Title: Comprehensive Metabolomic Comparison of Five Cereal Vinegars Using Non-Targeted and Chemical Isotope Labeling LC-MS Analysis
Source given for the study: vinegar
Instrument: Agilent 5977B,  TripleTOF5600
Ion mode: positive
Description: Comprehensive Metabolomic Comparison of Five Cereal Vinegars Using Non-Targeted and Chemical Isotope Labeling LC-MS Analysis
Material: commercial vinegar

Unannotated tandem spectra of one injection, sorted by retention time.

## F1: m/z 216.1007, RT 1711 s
70.0642 5
70.0683 16
71.0517 2
71.0576 5
84.0807 8
84.9606 13
91.0491 8
92.9022 11
110.0593 12
126.0944 62
130.0727 13
133.9243 3
170.0876 11
198.1148 100

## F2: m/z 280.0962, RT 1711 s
65.0404 5
66.0450 13
77.0405 3
93.0326 7
113.0580 4
121.0261 6
121.0399 7
122.0308 7
149.0248 99
150.0259 100
174.0557 3
184.0406 3
201.0529 10
202.0492 25
238.9780 2
280.0960 28

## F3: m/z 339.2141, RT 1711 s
73.0673 23
149.1298 100

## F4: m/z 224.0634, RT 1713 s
51.9430 3
55.9351 7
84.9418 1
96.9404 15
118.9186 2
118.9952 1
120.0049 20
137.9656 4
137.9753 4
160.9521 5
161.9517 3
163.9673 9
164.9087 3
165.9837 6
180.0107 2
190.0265 10
191.0001 7
192.0013 73
207.0309 13
208.0328 100
210.0174 11

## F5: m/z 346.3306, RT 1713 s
81.0344 5
84.9626 2
271.2075 25
284.2973 100
301.1731 18
328.3301 19
346.3260 43

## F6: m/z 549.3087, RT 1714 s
133.0607 20
151.0688 13
151.0809 5
189.1276 6
531.3392 5
549.3017 100

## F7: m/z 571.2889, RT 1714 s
153.0815 1
227.1238 3
373.2408 24
571.2973 100

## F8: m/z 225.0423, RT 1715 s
71.9545 2
75.0426 5
120.9949 12
150.9456 7
162.9546 24
166.9825 24
191.0157 4
192.9963 100
193.0173 7
209.0271 33

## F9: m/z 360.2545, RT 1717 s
161.0931 13
163.1236 4
271.2076 100
315.2077 6
360.2516 92

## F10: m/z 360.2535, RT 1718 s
81.0712 22
95.0828 3
189.1304 4
271.2092 100
360.2539 61

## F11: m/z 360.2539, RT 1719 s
67.0577 20
82.0711 7
121.0669 3
128.0699 6
141.0782 13
161.0977 14
269.1808 31
271.1885 13
271.2068 54
271.2286 13
280.2394 18
297.1779 29
315.1936 37
360.2523 100

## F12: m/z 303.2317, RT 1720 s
84.9592 82
91.0523 23
137.1425 14
145.1077 100
285.2928 60

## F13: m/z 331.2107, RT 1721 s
80.9731 13
84.9586 3
98.9832 97
168.0567 11
173.8701 2
181.0855 2
195.0448 2
267.0281 8
269.0476 8
295.0201 11
313.0286 52
331.2094 100

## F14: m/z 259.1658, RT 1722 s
55.0592 33
55.9379 19
56.9455 12
81.0337 5
118.9218 100
136.9371 54
139.8625 96
140.9182 18
171.8468 41
171.8579 13
176.8475 10
188.9091 7
189.8617 63
199.8557 22

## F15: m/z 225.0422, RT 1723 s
69.0355 4
97.9359 7
133.0080 12
141.9344 5
147.0403 5
164.9610 11
192.9988 82
197.1010 13
209.0307 100

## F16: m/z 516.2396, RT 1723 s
136.9296 34
332.2407 22
362.2102 5
362.2257 14
362.2518 14
442.2195 76
460.2036 100
460.2279 67

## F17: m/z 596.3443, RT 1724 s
121.1011 4
163.1157 35
219.1700 32
365.2680 100
365.2937 21

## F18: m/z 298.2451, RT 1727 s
67.0548 3
73.0465 15
74.0485 3
74.9338 7
84.9619 5
92.0584 2
164.9874 5
165.0635 5
174.8563 8
178.9969 5
180.0028 2
190.9912 7
191.9919 8
192.0030 19
204.0034 11
206.0123 20
208.0270 18
221.9363 4
248.9956 8
249.9655 2
249.9845 6
249.9965 37
257.8313 2
265.0243 9
266.0193 77
282.0476 100
298.2444 7

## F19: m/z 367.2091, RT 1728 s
59.0498 32
91.0558 13
133.0941 48
149.0191 51
150.0166 17
192.0713 77
279.1508 93
325.8665 100

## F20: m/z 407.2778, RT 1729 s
172.8586 95
191.0168 100
226.9739 82
297.9012 31

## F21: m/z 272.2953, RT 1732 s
69.0394 19
77.0405 13
81.0730 5
84.9615 60
112.9063 5
141.0623 18
156.8904 44
186.9049 7
198.0840 21
230.9005 8
244.0976 16
254.2514 89
272.2923 100

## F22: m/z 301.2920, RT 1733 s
72.9358 7
87.0625 16
127.0077 10
171.8607 11
172.8621 45
269.0166 28
283.2818 100
301.2940 15

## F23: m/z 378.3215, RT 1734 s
55.0557 21
55.0602 5
73.0665 100
145.1215 17

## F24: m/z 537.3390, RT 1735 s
73.0486 4
147.0669 10
148.0674 4
149.0407 2
187.0547 1
207.0341 3
208.0322 2
214.1201 1
221.0807 4
222.0920 2
223.0635 2
248.9774 2
248.9934 1
249.9862 1
259.1136 10
265.0197 6
266.0211 9
267.0052 1
280.1531 1
281.0504 43
282.0523 51
282.0772 2
299.0636 1
301.1524 2
324.9817 1
326.9721 10
327.9663 13
341.0178 2
342.0249 7
357.0768 1
400.0132 1
415.0336 5
416.0369 17
504.1105 21
520.1328 9
537.3384 100

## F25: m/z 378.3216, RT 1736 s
55.0574 28
73.0667 100
74.9338 9
217.1737 4
291.7795 13
296.1871 9
360.1180 19

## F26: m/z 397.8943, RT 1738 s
74.9319 12
118.9196 5
143.8804 5
172.8636 100
210.9138 19
210.9225 6
356.8599 48

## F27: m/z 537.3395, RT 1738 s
74.0482 3
147.0666 18
148.0676 17
187.0569 5
207.0381 3
208.0459 8
221.0818 5
224.0585 3
243.1174 5
248.9818 15
259.1119 34
259.1193 11
265.0292 3
266.0168 15
281.0504 72
281.0741 1
282.0522 83
301.1586 14
326.9619 18
327.9721 30
341.0106 2
341.0262 8
342.0107 2
416.0273 19
416.0407 18
416.0602 4
481.2744 4
504.0885 6
504.1119 6
504.1258 14
520.1490 16
537.3449 100

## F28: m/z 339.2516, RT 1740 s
67.0583 8
79.0596 18
83.0894 27
107.0856 10
109.1031 10
139.1089 23
171.8533 13
200.8515 28
221.0552 15
277.2072 33
282.0520 66
339.2467 100

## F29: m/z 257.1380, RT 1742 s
55.0567 7
55.9356 3
59.0330 10
67.0577 7
69.0707 6
69.9526 5
72.9370 5
72.9455 5
74.9367 29
75.0293 18
81.0718 5
84.9618 26
98.9609 5
103.0541 2
104.9806 17
111.0419 4
115.9695 12
116.0614 8
116.0759 2
118.9984 50
121.0133 100
137.0106 14
142.1177 26
153.0132 7
155.8895 2
156.8907 24
157.9703 7
174.8513 30
174.8662 23
181.0875 7
189.0807 15
204.9796 3
210.1183 5
215.8912 24
239.1421 6
257.1349 28

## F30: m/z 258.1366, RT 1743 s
55.9370 24
56.9418 24
56.9668 18
56.9713 6
57.0737 43
72.9322 21
74.9350 28
76.0305 7
77.0374 53
79.0542 11
84.9655 22
97.0622 24
104.9777 17
106.0679 17
115.9642 17
118.9959 18
119.0036 9
119.9948 71
121.0087 18
122.0130 76
140.9919 10
155.0264 20
156.8932 91
157.8932 76
160.9079 20
194.0941 34
200.1570 34
217.0532 36
240.1175 100

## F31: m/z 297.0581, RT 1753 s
55.9364 3
59.9928 9
72.0825 7
73.0479 9
76.9529 4
81.0712 2
84.9573 3
88.0226 24
105.0674 2
116.0548 22
146.9386 1
148.0225 22
160.9501 1
162.9705 3
164.9802 2
165.9010 1
170.9342 2
176.9864 2
178.9574 1
179.0014 8
190.9992 21
192.9797 7
203.0024 3
205.0103 8
205.0246 10
207.0311 18
209.8251 2
214.9136 3
219.8673 3
220.9521 4
243.2013 2
247.0092 3
248.1884 2
248.9897 74
265.0181 60
281.0486 100

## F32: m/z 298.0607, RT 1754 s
59.9939 16
73.0476 11
74.0441 2
88.0213 18
89.0254 11
116.0510 22
163.9776 2
169.9596 10
174.8512 12
174.8601 10
179.9992 3
191.0100 16
192.0005 15
204.0098 16
206.0177 8
207.0297 6
208.0359 40
248.9839 12
249.9916 87
266.0156 100
267.9978 15
281.0448 19
282.0418 49
282.0584 54
282.0714 16

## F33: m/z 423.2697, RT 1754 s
359.1231 100
363.2495 50

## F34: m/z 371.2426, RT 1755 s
55.0561 2
57.0737 2
71.0895 3
73.0492 42
83.0518 1
101.0595 5
111.0450 5
114.9997 2
129.0555 10
133.0111 6
147.0611 4
149.0415 4
178.9638 8
179.0072 1
190.9994 4
192.9812 2
203.0028 2
205.0136 4
206.9901 2
207.0075 3
207.0259 1
207.0372 2
220.9473 1
222.9364 10
223.0711 1
248.9878 24
250.9670 53
252.9473 4
265.0165 18
266.9981 100
268.2706 2
268.9701 4
268.9888 2
281.0491 23
285.0075 6
355.0680 47

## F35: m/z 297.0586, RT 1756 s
59.9911 4
72.0843 4
73.0482 9
76.9524 2
81.0740 2
84.9602 3
88.0226 12
116.0536 11
133.0091 4
140.0542 2
140.9149 3
148.0222 12
154.0001 1
162.9684 3
164.9767 1
176.9897 5
178.9993 8
189.0205 2
191.0007 24
192.9825 5
203.0008 8
205.0060 5
205.0159 15
207.0303 21
214.9173 1
219.8569 2
220.9563 4
248.9875 67
250.9566 2
255.8344 3
265.0195 62
266.9955 2
279.1453 1
279.2208 2
281.0492 100

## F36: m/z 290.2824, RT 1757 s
51.0218 5
56.9668 5
57.0707 3
65.0424 18
74.9338 8
77.0423 15
84.9574 6
88.0755 19
91.0559 100
125.0914 10
145.8551 5
161.1005 3
190.8542 14
198.2201 47
198.2280 6
199.0347 3
201.0137 13
201.8860 3
242.2366 21
242.2460 7
272.2670 7

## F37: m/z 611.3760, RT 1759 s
73.0489 6
147.0639 6
148.0644 3
207.0254 1
208.0362 1
221.0819 14
222.0820 8
248.9884 1
250.9627 3
251.9648 2
265.0292 2
266.0175 2
266.9980 21
268.0017 14
281.0495 19
282.0516 13
285.0137 2
286.0013 1
300.0665 2
326.9708 5
327.9629 4
340.0443 1
355.0695 41
356.0707 57
372.0901 1
384.9532 3
385.9482 3
400.9849 8
401.9810 10
415.0375 3
416.0380 9
490.0426 1
490.0818 1
578.0964 4
594.1669 3
611.3754 100

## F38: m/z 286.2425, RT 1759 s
57.0744 14
67.0525 5
95.0841 6
156.8896 100
184.8828 25
216.8863 42
216.8957 18

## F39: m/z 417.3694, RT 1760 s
107.0856 4
120.0922 32
179.0537 15
179.1416 19
356.3100 14
356.3380 21
385.1043 100
399.3497 15
417.3638 37

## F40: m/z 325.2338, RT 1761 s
69.0731 2
84.9651 3
121.0980 4
149.0193 3
149.0279 4
201.0476 3
202.0467 19
209.1162 5
242.8040 2
265.0167 2
280.0931 9
325.2313 100
